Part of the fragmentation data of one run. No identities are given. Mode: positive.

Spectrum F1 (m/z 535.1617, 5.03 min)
strong (>30%): 234.0862 535.1599
medium (5-30%): 193.0860 202.0593 211.0963 235.0944 287.0548 383.1437 413.1584

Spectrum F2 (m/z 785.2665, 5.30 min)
strong (>30%): 167.0704 417.1535
medium (5-30%): 173.0600 181.0497 233.0813 387.1442
weak (<5%): 177.7932 192.8289 235.0966 509.5033

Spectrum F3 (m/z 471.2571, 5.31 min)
strong (>30%): 471.2629
medium (5-30%): 333.0788 335.0944
weak (<5%): 201.0371 309.2039

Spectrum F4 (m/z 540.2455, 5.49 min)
strong (>30%): 167.0702
medium (5-30%): 137.0597 147.0438 179.0702 333.1329 470.2432
weak (<5%): 91.0549 315.1228 469.2371 496.2584

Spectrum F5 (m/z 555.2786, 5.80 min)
strong (>30%): 555.2742
medium (5-30%): 203.0521 249.1458 329.1210 377.2292 485.2370
weak (<5%): 307.1504 335.0916 393.2219 406.6691

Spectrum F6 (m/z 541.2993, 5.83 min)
strong (>30%): 471.2565 541.2997
medium (5-30%): 363.2499 379.2459
weak (<5%): 313.1272 361.2368 371.1682 441.2083

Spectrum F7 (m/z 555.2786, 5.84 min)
strong (>30%): 485.2359 555.2733
medium (5-30%): 393.2237
weak (<5%): 187.0557 256.8701 307.1490 321.2085 352.7165 377.2259 378.6807

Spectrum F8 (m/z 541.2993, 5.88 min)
strong (>30%): 471.2560 541.2984
medium (5-30%): 363.2501
weak (<5%): 116.0702 182.7817 257.0853 361.2341 379.2408 497.2727 508.4558

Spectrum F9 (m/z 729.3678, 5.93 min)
strong (>30%): 729.3651
medium (5-30%): 469.2047 501.2302
weak (<5%): 82.9386 182.9462 249.1934 318.6975 434.1423 517.4767

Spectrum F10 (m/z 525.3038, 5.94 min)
strong (>30%): 525.3022
medium (5-30%): 347.2554 455.2585
weak (<5%): 315.2756 326.7403 345.2409 355.1699 439.2298 454.2492 481.2389

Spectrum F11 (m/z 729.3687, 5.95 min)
strong (>30%): 729.3665
medium (5-30%): 342.9364 386.4506 469.2061 501.2323 621.9578
weak (<5%): 53.9485 121.0018 134.0169 175.0940

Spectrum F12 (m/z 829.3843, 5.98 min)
strong (>30%): 829.3826
medium (5-30%): 103.1321 466.3586 601.2420 631.2567 634.3355 722.1541

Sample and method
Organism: Persea americana
Acquired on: Orbitrap Fusion
Sample: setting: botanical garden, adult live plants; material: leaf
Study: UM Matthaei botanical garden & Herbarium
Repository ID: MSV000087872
